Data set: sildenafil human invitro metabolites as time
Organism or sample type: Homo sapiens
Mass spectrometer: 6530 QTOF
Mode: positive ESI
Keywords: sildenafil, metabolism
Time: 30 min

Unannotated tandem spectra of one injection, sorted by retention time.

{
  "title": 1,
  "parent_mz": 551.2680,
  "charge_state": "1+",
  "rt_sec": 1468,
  "peaks": [[100.0469, 1000], [125.0580, 218], [136.0559, 138], [171.0616, 235], [173.0913, 307], [180.0827, 334], [209.1524, 265], [222.8332, 289], [239.0868, 216], [255.9120, 389], [286.0779, 388], [317.0442, 336], [326.1422, 296], [326.7200, 77], [391.4445, 134], [436.7659, 290], [515.2071, 73], [515.2795, 107]]
}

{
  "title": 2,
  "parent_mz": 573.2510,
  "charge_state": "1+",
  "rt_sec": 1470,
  "peaks": [[100.0396, 7], [203.0873, 11], [253.1043, 29], [271.1093, 33], [280.8170, 8], [343.1342, 344], [343.2509, 7], [344.1361, 75], [348.7865, 7], [413.1794, 9], [457.2088, 11], [458.2165, 9], [485.1875, 22], [487.2067, 7], [501.2250, 107], [502.2295, 48], [530.2206, 7], [573.2496, 1000]]
}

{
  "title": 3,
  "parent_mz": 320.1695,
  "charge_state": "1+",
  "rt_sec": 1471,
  "peaks": [[100.0466, 1000], [102.0386, 169], [103.0655, 109], [103.9044, 237], [112.9934, 148], [117.0402, 139], [125.0560, 111], [133.0828, 505], [143.0312, 321], [167.0833, 296], [191.0861, 311], [195.0756, 109], [200.9364, 597], [201.0296, 148], [201.1014, 114], [202.9151, 679], [232.8619, 218], [234.0116, 303]]
}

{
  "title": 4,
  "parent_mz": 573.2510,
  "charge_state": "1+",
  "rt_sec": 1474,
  "peaks": [[179.0726, 15], [227.0830, 8], [253.1024, 26], [271.1124, 50], [272.1125, 9], [275.1263, 8], [325.1287, 11], [343.1366, 313], [344.1389, 71], [345.1565, 22], [429.1469, 10], [429.1988, 14], [451.2472, 8], [458.1990, 14], [485.2091, 10], [501.2251, 113], [502.2270, 60], [573.2512, 1000]]
}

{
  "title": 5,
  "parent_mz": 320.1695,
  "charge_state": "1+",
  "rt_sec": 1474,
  "peaks": [[100.0467, 1000], [107.0838, 294], [109.0235, 111], [112.9951, 239], [122.9392, 104], [125.0636, 93], [133.0570, 108], [134.9188, 114], [135.0394, 94], [138.0509, 477], [140.9449, 264], [158.8754, 140], [186.9115, 250], [188.9211, 77], [195.9698, 91], [202.9161, 84], [206.8758, 301], [292.1183, 92]]
}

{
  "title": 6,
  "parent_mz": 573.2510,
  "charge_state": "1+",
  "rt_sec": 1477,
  "peaks": [[101.0586, 10], [271.1132, 33], [272.1231, 10], [308.1055, 9], [325.1269, 9], [326.1185, 12], [343.1343, 312], [344.0120, 9], [344.1385, 66], [345.7726, 7], [346.1403, 7], [365.0621, 7], [485.2042, 34], [486.2000, 11], [501.2283, 91], [502.2321, 24], [503.2286, 7], [573.2484, 1000]]
}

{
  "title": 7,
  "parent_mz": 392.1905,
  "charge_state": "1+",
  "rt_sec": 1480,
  "peaks": [[100.0459, 1000], [117.9613, 103], [119.0292, 168], [129.1037, 309], [136.9264, 162], [153.0339, 321], [154.0477, 88], [160.9138, 250], [190.9422, 217], [194.1515, 188], [196.9308, 201], [205.0255, 265], [214.8576, 192], [214.9137, 209], [233.8720, 195], [233.9207, 120], [276.8549, 113], [287.8467, 161]]
}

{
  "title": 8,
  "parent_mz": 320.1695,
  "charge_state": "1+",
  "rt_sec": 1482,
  "peaks": [[100.0125, 60], [100.0461, 1000], [101.0525, 174], [102.1366, 40], [105.0697, 60], [125.0574, 191], [125.0932, 40], [127.0350, 145], [160.9886, 300], [165.0593, 94], [170.0570, 122], [188.9028, 136], [196.8814, 65], [202.9035, 71], [231.0455, 72], [244.8845, 36], [246.1622, 74], [247.9866, 33]]
}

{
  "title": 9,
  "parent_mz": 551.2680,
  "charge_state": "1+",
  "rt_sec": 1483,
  "peaks": [[100.0488, 1000], [101.0707, 75], [120.8736, 121], [123.1136, 211], [135.0956, 73], [167.0255, 198], [167.0803, 113], [209.0984, 81], [217.9198, 67], [228.9664, 41], [268.1876, 48], [284.0526, 126], [340.1841, 42], [350.9768, 67], [356.9099, 427], [400.1516, 48], [516.7501, 70], [535.1824, 115]]
}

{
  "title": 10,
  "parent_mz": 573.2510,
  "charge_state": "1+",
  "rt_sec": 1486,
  "peaks": [[132.0682, 6], [225.0819, 7], [227.0781, 8], [253.1039, 23], [271.1190, 40], [272.1164, 12], [325.1327, 17], [337.0313, 6], [343.1363, 252], [344.1392, 46], [345.1501, 8], [356.1197, 9], [413.1779, 9], [485.1884, 26], [501.2352, 120], [502.2339, 68], [503.2263, 13], [573.2505, 1000]]
}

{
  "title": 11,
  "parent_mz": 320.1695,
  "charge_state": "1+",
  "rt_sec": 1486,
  "peaks": [[100.0472, 1000], [102.9900, 108], [112.9649, 64], [124.9410, 161], [126.0862, 60], [126.8875, 126], [128.9435, 615], [140.9260, 86], [144.9522, 295], [186.9195, 75], [202.8975, 436], [214.1144, 334], [214.8608, 383], [229.0499, 192], [256.8128, 208], [277.0087, 171], [277.0569, 88], [278.1214, 57]]
}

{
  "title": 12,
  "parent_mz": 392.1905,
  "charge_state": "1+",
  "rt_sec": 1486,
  "peaks": [[100.0467, 1000], [106.0660, 325], [119.0336, 454], [126.1214, 379], [135.0398, 377], [147.1180, 260], [151.0634, 276], [159.0779, 174], [174.0746, 270], [176.0611, 222], [179.0107, 309], [189.0430, 190], [214.8574, 163], [216.1298, 207], [216.8994, 244], [236.0747, 284], [298.9164, 315], [308.1634, 552]]
}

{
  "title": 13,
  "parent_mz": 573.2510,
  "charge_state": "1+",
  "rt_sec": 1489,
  "peaks": [[117.0498, 11], [197.0813, 12], [253.0988, 12], [254.1079, 18], [271.1111, 21], [325.1295, 20], [343.1348, 301], [344.1408, 72], [345.1295, 11], [412.1111, 8], [413.1856, 9], [414.1767, 14], [485.1967, 12], [486.1993, 9], [501.2281, 130], [502.2271, 48], [530.2354, 11], [573.2498, 1000]]
}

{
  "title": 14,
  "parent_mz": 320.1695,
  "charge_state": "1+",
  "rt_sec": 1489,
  "peaks": [[100.0476, 1000], [100.0779, 189], [101.0460, 168], [102.1304, 60], [111.9692, 155], [125.0581, 178], [146.9263, 106], [146.9837, 321], [147.0257, 98], [152.8938, 254], [184.9010, 132], [188.9210, 125], [200.9284, 72], [212.8779, 195], [214.8667, 150], [223.8251, 98], [241.0315, 384], [244.8804, 151]]
}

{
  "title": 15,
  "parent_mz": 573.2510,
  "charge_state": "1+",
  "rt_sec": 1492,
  "peaks": [[194.1133, 7], [196.0609, 8], [253.1075, 12], [271.1172, 37], [289.1005, 14], [325.1234, 19], [343.1367, 333], [344.1394, 88], [344.2207, 14], [345.1251, 8], [385.1759, 7], [429.1903, 16], [457.1989, 7], [485.1965, 46], [501.2323, 119], [502.2342, 38], [503.2409, 18], [573.2488, 1000]]
}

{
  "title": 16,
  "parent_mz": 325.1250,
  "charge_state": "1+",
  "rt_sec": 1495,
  "peaks": [[102.9458, 152], [131.0819, 1000], [150.9109, 349], [170.8487, 302], [172.8681, 432], [172.9231, 66], [173.8614, 523], [176.8788, 109], [176.9544, 277], [184.8948, 624], [202.0870, 296], [208.1371, 211], [220.9151, 208], [230.0589, 85], [232.8669, 388], [233.1470, 222], [237.1810, 74], [245.8717, 561]]
}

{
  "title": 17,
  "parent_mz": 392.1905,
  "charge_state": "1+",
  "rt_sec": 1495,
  "peaks": [[100.0467, 1000], [101.0430, 336], [120.0043, 330], [128.8689, 204], [136.0708, 77], [136.9323, 181], [144.0685, 226], [150.0549, 56], [167.0778, 82], [177.9559, 174], [198.0816, 99], [209.8464, 227], [214.8487, 248], [219.1173, 59], [234.1324, 322], [270.7436, 34], [280.9911, 172], [295.1370, 85]]
}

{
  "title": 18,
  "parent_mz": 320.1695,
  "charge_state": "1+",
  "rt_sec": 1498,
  "peaks": [[100.0465, 1000], [110.9797, 59], [118.9150, 191], [126.9375, 140], [127.0708, 105], [139.0225, 188], [140.9543, 242], [140.9926, 35], [141.0521, 43], [146.8632, 53], [146.8859, 42], [159.1124, 129], [202.9062, 124], [242.8753, 52], [244.1548, 58], [253.0828, 123], [256.8197, 53], [298.0281, 33]]
}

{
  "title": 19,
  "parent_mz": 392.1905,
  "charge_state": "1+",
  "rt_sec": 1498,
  "peaks": [[100.0462, 1000], [101.0441, 583], [104.0506, 189], [109.0966, 337], [115.0396, 191], [136.9276, 469], [143.0841, 524], [143.9594, 377], [166.9287, 135], [175.9990, 142], [216.8745, 240], [248.1050, 132], [249.8615, 255], [254.8382, 259], [256.8296, 180], [303.7811, 496], [312.8895, 152], [383.0833, 252]]
}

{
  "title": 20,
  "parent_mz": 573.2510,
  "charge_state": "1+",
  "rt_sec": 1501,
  "peaks": [[110.9998, 9], [182.0885, 15], [229.1346, 25], [253.1062, 31], [271.1146, 50], [289.1182, 11], [325.1278, 19], [327.0479, 9], [343.1363, 320], [343.2313, 10], [344.1391, 46], [345.1340, 11], [429.2173, 13], [457.2078, 11], [485.2028, 14], [501.2302, 196], [502.2326, 35], [573.2498, 1000]]
}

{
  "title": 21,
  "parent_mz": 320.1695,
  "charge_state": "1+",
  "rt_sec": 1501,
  "peaks": [[100.0481, 1000], [101.0555, 502], [109.1024, 452], [115.0554, 308], [116.8780, 87], [120.0450, 414], [128.9401, 407], [134.8876, 613], [146.8581, 187], [151.9161, 94], [155.0697, 192], [158.9068, 113], [160.8989, 103], [169.8592, 202], [175.9707, 219], [181.0999, 115], [202.9069, 463], [256.0365, 266]]
}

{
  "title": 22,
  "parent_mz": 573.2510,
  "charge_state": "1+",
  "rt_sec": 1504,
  "peaks": [[100.0468, 9], [120.1101, 10], [184.0747, 12], [253.0987, 22], [271.1113, 65], [289.1176, 9], [290.1216, 8], [325.1258, 21], [343.1360, 362], [344.1405, 112], [345.1465, 9], [429.2136, 17], [473.1404, 8], [485.1882, 19], [501.2300, 124], [502.2391, 55], [529.2167, 8], [573.2514, 1000]]
}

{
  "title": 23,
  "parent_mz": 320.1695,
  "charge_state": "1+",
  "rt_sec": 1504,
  "peaks": [[100.0473, 1000], [100.1115, 100], [101.0461, 622], [103.9534, 340], [107.0858, 91], [125.0514, 496], [162.8317, 99], [170.9282, 149], [176.8905, 209], [181.1575, 228], [186.9199, 159], [200.8785, 270], [201.9266, 113], [202.9076, 827], [214.8729, 189], [227.8592, 130], [240.8511, 678], [266.8090, 191]]
}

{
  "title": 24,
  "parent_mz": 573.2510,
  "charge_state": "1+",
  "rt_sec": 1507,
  "peaks": [[167.0760, 8], [251.0104, 14], [253.1040, 17], [254.1055, 13], [259.1005, 11], [271.1163, 33], [289.1307, 27], [325.1222, 14], [330.8492, 9], [343.1343, 314], [343.2273, 10], [343.7764, 8], [344.1389, 60], [485.1996, 11], [501.2287, 151], [502.2331, 34], [503.2238, 29], [573.2504, 1000]]
}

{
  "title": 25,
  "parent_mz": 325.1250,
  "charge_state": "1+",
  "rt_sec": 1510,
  "peaks": [[101.0012, 134], [119.0861, 302], [134.1190, 93], [136.8736, 1000], [148.9212, 170], [152.9506, 489], [180.9015, 285], [181.0190, 120], [194.8808, 758], [202.8935, 908], [212.9009, 639], [216.7973, 120], [219.8494, 152], [220.9245, 461], [278.1883, 89], [291.8316, 796], [306.2758, 120], [312.1543, 119]]
}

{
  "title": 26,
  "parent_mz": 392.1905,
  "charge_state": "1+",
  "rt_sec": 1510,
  "peaks": [[100.0470, 1000], [100.0993, 45], [111.0444, 211], [117.0719, 135], [128.9474, 174], [136.0598, 335], [141.0206, 239], [174.8837, 223], [180.8585, 60], [183.1100, 178], [202.0892, 46], [214.8178, 46], [232.8698, 190], [236.8340, 130], [236.8632, 86], [247.7883, 56], [260.0979, 83], [291.8495, 75]]
}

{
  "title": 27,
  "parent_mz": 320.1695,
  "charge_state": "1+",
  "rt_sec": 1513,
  "peaks": [[100.0441, 1000], [100.1382, 78], [122.9513, 213], [125.0619, 878], [129.9384, 63], [140.9244, 96], [152.9011, 111], [158.9316, 507], [162.9075, 391], [175.0718, 339], [184.9172, 231], [198.8769, 138], [202.9074, 220], [204.8183, 194], [215.2403, 63], [234.8782, 151], [256.8257, 81], [275.0555, 75]]
}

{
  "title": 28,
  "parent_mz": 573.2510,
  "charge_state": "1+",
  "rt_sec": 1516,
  "peaks": [[227.0914, 18], [253.1034, 30], [253.8538, 9], [271.1133, 46], [272.1244, 7], [325.1214, 12], [326.1263, 13], [343.1361, 362], [344.1370, 51], [413.1782, 8], [429.1967, 19], [454.2063, 9], [457.3398, 8], [485.1940, 45], [501.2300, 141], [502.2409, 16], [503.2509, 8], [573.2516, 1000]]
}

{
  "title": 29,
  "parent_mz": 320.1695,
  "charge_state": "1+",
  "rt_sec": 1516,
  "peaks": [[100.0440, 1000], [101.0465, 176], [101.1099, 190], [102.9344, 319], [109.0919, 89], [117.0328, 138], [119.0744, 55], [120.9748, 266], [122.9501, 185], [125.0576, 78], [140.9512, 356], [142.0732, 303], [142.1068, 121], [142.8792, 46], [151.0290, 108], [156.8904, 154], [192.9419, 296], [202.9112, 397]]
}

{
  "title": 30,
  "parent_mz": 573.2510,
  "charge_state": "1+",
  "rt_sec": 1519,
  "peaks": [[171.0817, 8], [253.1040, 21], [271.1117, 33], [275.1358, 8], [315.0904, 9], [325.1220, 23], [326.1305, 9], [343.1349, 302], [344.0569, 10], [344.1345, 68], [346.8845, 8], [457.1971, 7], [485.1978, 27], [501.2297, 140], [502.2478, 34], [503.2313, 12], [507.2515, 7], [573.2491, 1000]]
}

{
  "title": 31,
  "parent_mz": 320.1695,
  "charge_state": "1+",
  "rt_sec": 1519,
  "peaks": [[100.0458, 1000], [100.1229, 43], [101.0527, 65], [109.0278, 105], [113.0552, 114], [116.9461, 248], [119.0804, 101], [154.8921, 58], [160.8992, 287], [162.9087, 140], [172.9545, 43], [180.9164, 272], [189.1662, 161], [199.9206, 48], [202.9051, 572], [222.9117, 234], [262.8623, 52], [290.7669, 61]]
}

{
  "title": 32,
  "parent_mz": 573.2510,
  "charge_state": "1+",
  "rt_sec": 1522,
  "peaks": [[137.0560, 8], [253.1034, 9], [254.1047, 11], [271.1119, 66], [299.0992, 7], [325.1178, 16], [343.1341, 327], [343.3522, 6], [344.0424, 9], [344.1360, 75], [345.1324, 10], [475.2208, 10], [485.2017, 8], [501.2320, 129], [501.8405, 7], [502.2278, 21], [503.2341, 9], [573.2505, 1000]]
}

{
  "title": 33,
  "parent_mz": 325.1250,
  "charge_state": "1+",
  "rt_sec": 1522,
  "peaks": [[121.0361, 196], [124.9080, 629], [133.0286, 800], [135.0410, 336], [140.9456, 280], [140.9708, 147], [154.9424, 269], [159.8929, 168], [164.8737, 1000], [164.9178, 156], [178.0716, 297], [187.1030, 372], [196.0909, 185], [202.9134, 322], [205.8716, 336], [213.2639, 197], [222.0030, 210], [232.8704, 351]]
}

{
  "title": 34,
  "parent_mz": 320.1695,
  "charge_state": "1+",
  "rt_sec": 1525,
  "peaks": [[100.0464, 1000], [101.0516, 819], [122.9528, 375], [124.0785, 109], [125.0557, 392], [140.9339, 100], [152.9516, 522], [154.0905, 82], [179.0774, 112], [184.9294, 110], [186.1258, 549], [200.2106, 65], [202.9023, 449], [203.1519, 265], [207.2146, 80], [220.0893, 247], [255.2515, 66], [304.8898, 58]]
}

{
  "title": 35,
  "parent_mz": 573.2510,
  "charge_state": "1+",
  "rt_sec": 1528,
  "peaks": [[125.0447, 7], [136.0714, 7], [181.1093, 6], [253.1003, 22], [271.1117, 40], [273.1211, 7], [318.8664, 9], [343.1345, 320], [344.1377, 44], [345.1357, 9], [397.1635, 6], [485.2111, 10], [487.1986, 18], [501.2305, 115], [502.2321, 37], [503.7758, 6], [557.1925, 6], [573.2495, 1000]]
}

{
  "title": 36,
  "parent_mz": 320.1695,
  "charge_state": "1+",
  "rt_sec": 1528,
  "peaks": [[100.0455, 1000], [101.0536, 25], [105.0690, 104], [114.8777, 49], [114.9070, 24], [117.0710, 155], [118.9244, 90], [120.9615, 69], [127.0763, 97], [134.0607, 46], [135.9629, 19], [152.1648, 42], [152.8993, 60], [158.9173, 39], [164.9427, 149], [202.8983, 127], [202.9485, 28], [203.0146, 18]]
}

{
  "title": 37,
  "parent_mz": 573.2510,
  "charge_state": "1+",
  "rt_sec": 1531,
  "peaks": [[101.0679, 7], [147.0913, 7], [199.0956, 8], [253.1003, 18], [271.1184, 44], [300.8219, 8], [325.1231, 32], [326.1266, 7], [343.1356, 293], [344.1350, 82], [429.2053, 10], [457.2002, 8], [474.1996, 7], [486.2072, 8], [501.2269, 177], [502.2281, 46], [517.1932, 7], [573.2507, 1000]]
}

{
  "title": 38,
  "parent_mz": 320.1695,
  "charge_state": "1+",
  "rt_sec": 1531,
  "peaks": [[100.0487, 747], [101.0580, 1000], [107.9727, 152], [116.9173, 302], [117.0668, 136], [124.0804, 330], [128.9472, 140], [140.9098, 421], [143.0813, 507], [157.9920, 225], [162.9111, 129], [188.9021, 161], [192.8568, 254], [196.1264, 455], [202.9003, 378], [204.0848, 138], [215.0244, 292], [215.8687, 159]]
}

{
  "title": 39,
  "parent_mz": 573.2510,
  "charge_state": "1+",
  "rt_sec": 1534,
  "peaks": [[123.0799, 7], [171.0738, 12], [227.0865, 11], [233.0861, 10], [255.1128, 8], [271.1171, 36], [273.1203, 11], [289.1307, 8], [326.1179, 10], [343.1375, 328], [344.1409, 42], [402.3138, 7], [415.2034, 14], [457.1928, 20], [485.1921, 29], [501.2272, 103], [502.2373, 35], [573.2526, 1000]]
}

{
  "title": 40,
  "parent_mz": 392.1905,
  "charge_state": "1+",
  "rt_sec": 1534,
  "peaks": [[100.0464, 1000], [100.1199, 45], [122.9719, 69], [123.0410, 62], [150.0498, 119], [160.9688, 102], [173.0465, 132], [188.0643, 37], [197.1004, 148], [197.8596, 73], [232.8802, 98], [254.8368, 122], [259.9164, 37], [263.1209, 87], [270.8500, 102], [286.0948, 131], [286.8655, 135], [287.8593, 63]]
}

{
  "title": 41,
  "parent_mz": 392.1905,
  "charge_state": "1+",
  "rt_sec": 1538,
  "peaks": [[100.0503, 1000], [106.0185, 107], [135.0297, 194], [136.9344, 53], [139.0841, 163], [157.0547, 181], [191.1080, 78], [192.8480, 85], [199.1126, 262], [201.8806, 82], [203.0709, 148], [216.0235, 109], [232.8591, 244], [267.0241, 77], [277.1302, 271], [282.8546, 154], [290.8681, 66], [290.9441, 60]]
}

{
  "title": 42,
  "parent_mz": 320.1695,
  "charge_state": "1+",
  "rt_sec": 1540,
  "peaks": [[100.0473, 1000], [100.9219, 289], [109.0951, 169], [114.8918, 72], [126.0617, 70], [129.8657, 350], [141.9820, 273], [156.8884, 250], [191.9652, 123], [202.9079, 296], [208.0811, 265], [216.9027, 79], [220.8654, 127], [223.1014, 130], [240.0243, 396], [242.9021, 114], [244.8734, 376], [255.0110, 77]]
}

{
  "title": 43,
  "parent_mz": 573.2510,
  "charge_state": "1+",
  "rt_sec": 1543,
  "peaks": [[153.0419, 9], [187.0987, 11], [231.0962, 11], [253.1070, 18], [271.1108, 48], [272.1244, 9], [287.0988, 16], [325.1216, 24], [343.1339, 343], [344.1361, 37], [345.1497, 13], [414.1750, 8], [457.2111, 9], [485.1966, 27], [501.2245, 129], [502.2379, 28], [503.2460, 14], [573.2496, 1000]]
}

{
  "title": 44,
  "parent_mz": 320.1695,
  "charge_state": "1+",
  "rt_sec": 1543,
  "peaks": [[100.0436, 1000], [101.0494, 134], [101.0812, 56], [101.9523, 94], [107.1221, 54], [120.9328, 389], [133.8364, 66], [159.9364, 50], [164.9214, 57], [176.9600, 38], [179.9884, 38], [189.0587, 123], [200.0486, 32], [235.8858, 351], [239.9134, 38], [256.8309, 410], [257.0381, 44], [268.0377, 32]]
}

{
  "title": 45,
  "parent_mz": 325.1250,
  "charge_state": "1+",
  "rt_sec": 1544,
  "peaks": [[101.9472, 266], [101.9930, 75], [107.1383, 76], [108.9578, 277], [111.0723, 494], [138.0358, 156], [144.9083, 123], [144.9428, 67], [145.1094, 96], [164.8688, 219], [175.9714, 57], [178.0525, 153], [202.9083, 1000], [204.9042, 247], [220.9004, 620], [222.8829, 57], [256.8367, 95], [299.1344, 59]]
}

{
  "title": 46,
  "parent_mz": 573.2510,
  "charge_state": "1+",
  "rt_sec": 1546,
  "peaks": [[113.0212, 12], [212.0793, 17], [223.0967, 11], [236.0455, 17], [254.1074, 17], [271.1154, 78], [272.9739, 9], [326.1346, 10], [343.1364, 321], [344.1352, 71], [345.1431, 19], [453.1407, 12], [485.1649, 11], [501.2225, 143], [502.2267, 56], [503.2310, 20], [529.2410, 11], [573.2500, 1000]]
}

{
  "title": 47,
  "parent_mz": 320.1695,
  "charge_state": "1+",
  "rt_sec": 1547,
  "peaks": [[100.0471, 1000], [101.9570, 67], [103.0506, 206], [107.0478, 329], [111.0426, 235], [125.0204, 76], [125.0525, 389], [132.0300, 73], [143.0251, 92], [145.0953, 669], [146.0963, 186], [184.8944, 80], [195.1139, 73], [195.1321, 72], [202.9123, 233], [214.8652, 327], [215.0603, 87], [249.8708, 273]]
}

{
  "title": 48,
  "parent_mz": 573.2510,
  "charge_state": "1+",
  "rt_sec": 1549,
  "peaks": [[187.0602, 19], [213.1046, 12], [255.1251, 12], [271.1132, 38], [271.7939, 13], [343.1359, 418], [344.1372, 138], [400.7524, 9], [404.8006, 10], [413.1795, 10], [458.1919, 14], [485.1936, 30], [486.3030, 10], [501.2253, 136], [502.2239, 51], [569.0159, 10], [571.2949, 9], [573.2506, 1000]]
}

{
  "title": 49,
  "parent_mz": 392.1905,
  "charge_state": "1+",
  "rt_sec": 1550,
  "peaks": [[100.0467, 1000], [102.9540, 264], [110.9075, 77], [136.0695, 126], [136.9355, 104], [143.0379, 54], [155.8887, 53], [158.8958, 217], [159.1115, 120], [174.9666, 83], [198.9178, 65], [202.9123, 74], [210.8734, 53], [242.8448, 70], [256.0487, 91], [262.8870, 363], [282.7919, 139], [286.2085, 63]]
}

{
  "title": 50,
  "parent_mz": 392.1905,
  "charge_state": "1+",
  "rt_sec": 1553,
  "peaks": [[100.0473, 1000], [101.0702, 99], [107.0834, 253], [108.0468, 179], [123.1291, 102], [140.0455, 171], [140.0705, 134], [161.0816, 170], [214.8580, 322], [232.8808, 107], [234.9176, 238], [235.8348, 162], [245.9633, 75], [247.2149, 348], [274.8341, 111], [276.8829, 233], [288.8012, 83], [316.0692, 144]]
}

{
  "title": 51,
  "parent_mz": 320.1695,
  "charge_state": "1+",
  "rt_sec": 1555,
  "peaks": [[100.0456, 1000], [100.9306, 73], [100.9650, 30], [107.0873, 60], [121.9704, 36], [125.0568, 258], [133.0622, 137], [134.9155, 118], [140.9077, 139], [145.0531, 54], [176.9071, 72], [180.9184, 170], [182.2187, 27], [188.8982, 79], [194.8735, 269], [202.9039, 335], [243.0626, 93], [299.0580, 27]]
}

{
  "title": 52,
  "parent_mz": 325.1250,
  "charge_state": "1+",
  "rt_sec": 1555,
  "peaks": [[108.9631, 653], [108.9948, 191], [126.1542, 180], [135.0417, 143], [136.8674, 651], [140.9073, 230], [146.9365, 893], [168.0517, 453], [168.0807, 214], [180.8648, 1000], [202.9082, 881], [205.0878, 176], [228.8785, 262], [228.9226, 145], [232.8638, 241], [238.0635, 143], [289.9441, 158], [297.9329, 149]]
}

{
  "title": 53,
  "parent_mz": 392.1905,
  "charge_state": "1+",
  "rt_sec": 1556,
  "peaks": [[100.0472, 1000], [101.0523, 958], [101.0991, 101], [108.0463, 183], [119.0377, 297], [129.0659, 85], [136.9254, 295], [154.8892, 208], [158.9150, 133], [158.9535, 61], [171.0022, 102], [183.1072, 63], [184.9606, 131], [188.8282, 65], [208.1715, 76], [219.0890, 157], [256.8396, 204], [290.8191, 116]]
}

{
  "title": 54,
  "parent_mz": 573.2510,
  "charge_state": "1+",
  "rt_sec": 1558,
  "peaks": [[110.0338, 13], [165.0502, 18], [245.8729, 12], [253.1012, 18], [254.1025, 13], [259.1531, 15], [270.8565, 25], [271.1185, 80], [289.1244, 12], [325.1281, 40], [343.1341, 390], [344.1367, 71], [345.1397, 29], [485.1878, 19], [501.2276, 136], [502.2305, 50], [517.2035, 19], [573.2518, 1000]]
}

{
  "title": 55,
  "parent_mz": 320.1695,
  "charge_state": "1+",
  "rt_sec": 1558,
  "peaks": [[100.0046, 84], [100.0483, 1000], [112.9720, 82], [113.0224, 59], [125.0607, 112], [145.0631, 150], [150.9556, 204], [171.0700, 144], [184.9079, 203], [188.9081, 61], [202.9134, 354], [220.9130, 53], [232.8682, 136], [234.1000, 141], [244.8918, 119], [256.1320, 77], [256.8264, 96], [292.7296, 65]]
}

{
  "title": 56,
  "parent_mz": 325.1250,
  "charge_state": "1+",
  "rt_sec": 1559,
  "peaks": [[117.0421, 704], [118.9156, 772], [132.9132, 1000], [132.9539, 432], [137.8641, 249], [151.9133, 150], [151.9305, 146], [188.1146, 459], [202.9096, 576], [214.8569, 512], [214.8805, 408], [220.9297, 243], [245.0386, 172], [261.8691, 144], [294.0945, 460], [297.0523, 535], [306.1255, 144], [321.2414, 218]]
}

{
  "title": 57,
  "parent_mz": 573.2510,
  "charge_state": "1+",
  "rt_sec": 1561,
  "peaks": [[141.0842, 17], [253.1088, 10], [271.1115, 42], [289.1172, 9], [325.1289, 26], [343.1363, 346], [344.1353, 55], [344.6543, 11], [385.1313, 20], [413.1869, 13], [445.1909, 10], [485.1956, 54], [501.2291, 194], [501.5073, 8], [502.2268, 66], [503.2487, 15], [516.1976, 10], [573.2500, 1000]]
}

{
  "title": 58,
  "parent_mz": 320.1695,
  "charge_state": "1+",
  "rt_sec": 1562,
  "peaks": [[100.0481, 1000], [101.0513, 919], [105.9977, 45], [119.0811, 370], [120.9000, 144], [124.9433, 233], [133.9213, 149], [140.0295, 115], [141.0725, 190], [141.1288, 83], [143.9507, 84], [144.9146, 115], [174.1015, 224], [175.9371, 71], [176.8864, 113], [202.9046, 194], [220.9092, 86], [248.1033, 46]]
}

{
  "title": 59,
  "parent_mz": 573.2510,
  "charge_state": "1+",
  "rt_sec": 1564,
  "peaks": [[113.0562, 21], [253.1005, 11], [254.1055, 10], [255.1024, 15], [263.0380, 9], [271.1141, 35], [325.1209, 10], [343.1339, 302], [344.1394, 66], [405.8007, 14], [413.1720, 11], [419.1208, 14], [485.1997, 26], [501.2279, 141], [502.2313, 63], [503.1618, 10], [517.2337, 9], [573.2512, 1000]]
}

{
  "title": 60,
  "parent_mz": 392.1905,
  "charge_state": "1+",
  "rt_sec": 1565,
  "peaks": [[100.0471, 1000], [101.0453, 106], [108.0486, 110], [116.0080, 61], [136.0622, 132], [137.0463, 116], [155.0307, 154], [159.0707, 79], [186.0310, 100], [186.9434, 132], [186.9838, 55], [207.0075, 138], [209.0833, 169], [211.0721, 95], [218.0400, 101], [220.9067, 216], [233.0650, 132], [240.1103, 160]]
}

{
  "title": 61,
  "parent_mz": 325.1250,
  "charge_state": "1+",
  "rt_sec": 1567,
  "peaks": [[103.0549, 772], [107.0495, 116], [118.9076, 829], [124.0911, 108], [131.9260, 217], [140.9171, 197], [145.1124, 95], [152.8976, 248], [156.9518, 434], [173.9421, 195], [177.0146, 299], [188.9139, 165], [194.8815, 178], [201.8636, 282], [202.9085, 134], [210.8898, 168], [220.9188, 1000], [291.8146, 545]]
}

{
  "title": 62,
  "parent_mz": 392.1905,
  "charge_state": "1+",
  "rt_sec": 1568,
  "peaks": [[100.0474, 1000], [111.8617, 166], [120.9986, 153], [124.9377, 654], [144.9094, 668], [144.9389, 447], [160.0801, 135], [167.0789, 345], [174.8700, 741], [183.0841, 301], [197.8524, 344], [214.8559, 316], [214.9356, 128], [216.9170, 173], [236.9626, 223], [244.1368, 116], [258.8620, 227], [306.0306, 134]]
}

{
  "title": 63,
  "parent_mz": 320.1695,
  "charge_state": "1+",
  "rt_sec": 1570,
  "peaks": [[100.0027, 141], [100.0431, 614], [100.0940, 217], [100.9298, 939], [100.9934, 234], [110.0468, 104], [112.0307, 544], [120.0897, 1000], [150.9803, 193], [152.9030, 303], [171.9962, 225], [184.1074, 109], [185.0560, 432], [202.9048, 232], [218.9291, 623], [218.9775, 103], [241.9379, 219], [275.8349, 104]]
}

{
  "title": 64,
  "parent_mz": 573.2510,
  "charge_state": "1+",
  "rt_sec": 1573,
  "peaks": [[123.0392, 22], [157.0949, 21], [197.0759, 20], [214.9128, 14], [271.1156, 50], [271.8925, 16], [285.1332, 18], [289.1304, 15], [325.1200, 25], [343.1346, 265], [344.1383, 76], [363.1337, 14], [363.8595, 17], [430.1909, 14], [485.2075, 14], [501.2270, 186], [502.2630, 29], [573.2504, 1000]]
}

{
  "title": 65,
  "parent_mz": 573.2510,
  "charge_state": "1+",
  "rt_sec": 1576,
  "peaks": [[113.0627, 26], [219.1027, 16], [239.0823, 8], [243.0211, 17], [253.1051, 33], [271.1144, 41], [271.9604, 10], [272.1184, 37], [325.1178, 29], [343.1341, 377], [344.1375, 35], [413.1774, 29], [485.2022, 13], [501.2224, 119], [502.1647, 11], [502.2266, 66], [503.2272, 17], [573.2486, 1000]]
}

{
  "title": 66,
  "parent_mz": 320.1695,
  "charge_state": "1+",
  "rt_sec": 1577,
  "peaks": [[100.0443, 1000], [100.0666, 415], [109.8944, 217], [119.0856, 95], [125.0216, 74], [125.0501, 61], [132.9715, 61], [140.0333, 134], [150.9523, 38], [153.9364, 41], [156.0809, 99], [157.1115, 72], [171.0786, 106], [184.9056, 72], [202.9080, 429], [230.8570, 44], [256.8258, 93], [290.1571, 55]]
}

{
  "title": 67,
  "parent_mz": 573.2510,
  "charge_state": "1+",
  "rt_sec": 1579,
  "peaks": [[100.0478, 10], [165.0583, 20], [183.1022, 10], [227.0784, 12], [253.0917, 10], [271.1108, 58], [272.1078, 15], [289.1312, 12], [325.1222, 19], [343.1371, 323], [343.6721, 15], [344.1402, 95], [345.1479, 11], [457.2088, 12], [485.1809, 18], [501.2247, 122], [502.2322, 45], [573.2505, 1000]]
}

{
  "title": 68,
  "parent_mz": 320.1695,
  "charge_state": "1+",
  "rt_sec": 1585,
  "peaks": [[100.0486, 805], [101.0461, 169], [101.1252, 110], [111.9626, 382], [125.0635, 250], [126.9329, 406], [129.0742, 275], [135.9701, 352], [152.9006, 133], [155.0668, 276], [156.0139, 91], [158.8896, 90], [160.9115, 776], [161.0009, 98], [177.9379, 454], [202.9034, 1000], [203.1351, 63], [290.1451, 188]]
}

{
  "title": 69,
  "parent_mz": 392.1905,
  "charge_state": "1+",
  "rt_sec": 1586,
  "peaks": [[100.0020, 70], [100.0480, 1000], [115.0108, 246], [120.0714, 73], [136.0774, 314], [151.9900, 98], [152.8973, 136], [181.0348, 187], [187.0908, 147], [200.0477, 117], [202.8816, 137], [218.8687, 287], [264.8009, 186], [282.8716, 86], [291.8350, 121], [297.0070, 49], [305.7680, 49], [322.9348, 59]]
}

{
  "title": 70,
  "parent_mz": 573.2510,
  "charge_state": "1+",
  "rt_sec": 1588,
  "peaks": [[178.9885, 9], [246.8978, 9], [251.0833, 10], [271.1174, 32], [325.1204, 23], [343.1364, 273], [344.1396, 82], [415.1831, 10], [429.1887, 8], [433.2294, 10], [436.1020, 13], [457.1996, 10], [485.1331, 10], [486.2048, 10], [501.2242, 152], [502.2334, 47], [503.2111, 16], [573.2516, 1000]]
}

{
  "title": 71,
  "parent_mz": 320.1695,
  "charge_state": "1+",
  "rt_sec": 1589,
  "peaks": [[100.0474, 1000], [101.0627, 69], [109.0338, 95], [120.9792, 184], [121.0165, 56], [125.0655, 114], [132.8982, 160], [140.9349, 61], [141.8819, 230], [142.9144, 105], [147.0826, 249], [159.9004, 417], [175.1158, 60], [175.9079, 44], [190.0897, 83], [200.9443, 73], [202.9264, 65], [216.9238, 51]]
}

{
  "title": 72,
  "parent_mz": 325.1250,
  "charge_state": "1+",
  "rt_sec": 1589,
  "peaks": [[105.0710, 282], [106.9621, 433], [111.0416, 140], [114.9804, 186], [118.9251, 142], [136.8721, 294], [145.0476, 304], [152.0014, 107], [154.8450, 249], [166.9801, 573], [175.1493, 263], [184.8903, 1000], [186.9105, 226], [188.8964, 334], [202.9062, 627], [220.9104, 690], [220.9512, 222], [244.8810, 226]]
}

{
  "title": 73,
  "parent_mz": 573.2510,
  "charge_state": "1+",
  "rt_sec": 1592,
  "peaks": [[271.1158, 49], [272.1216, 9], [322.8034, 28], [343.1343, 268], [344.1418, 78], [345.1555, 8], [348.7691, 8], [413.1795, 12], [414.1765, 12], [429.2102, 15], [457.1916, 6], [485.1945, 28], [486.1992, 17], [501.2278, 178], [501.7322, 7], [502.2324, 28], [503.2249, 8], [573.2504, 1000]]
}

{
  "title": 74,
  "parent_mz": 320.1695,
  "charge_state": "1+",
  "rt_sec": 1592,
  "peaks": [[100.0472, 1000], [100.9263, 25], [101.0574, 53], [102.9381, 73], [102.9564, 33], [105.0713, 44], [120.9873, 115], [125.0536, 141], [142.9464, 110], [147.1273, 25], [151.0010, 69], [151.0437, 33], [159.8893, 43], [202.8999, 191], [215.8576, 140], [223.0564, 33], [245.0789, 39], [305.8352, 41]]
}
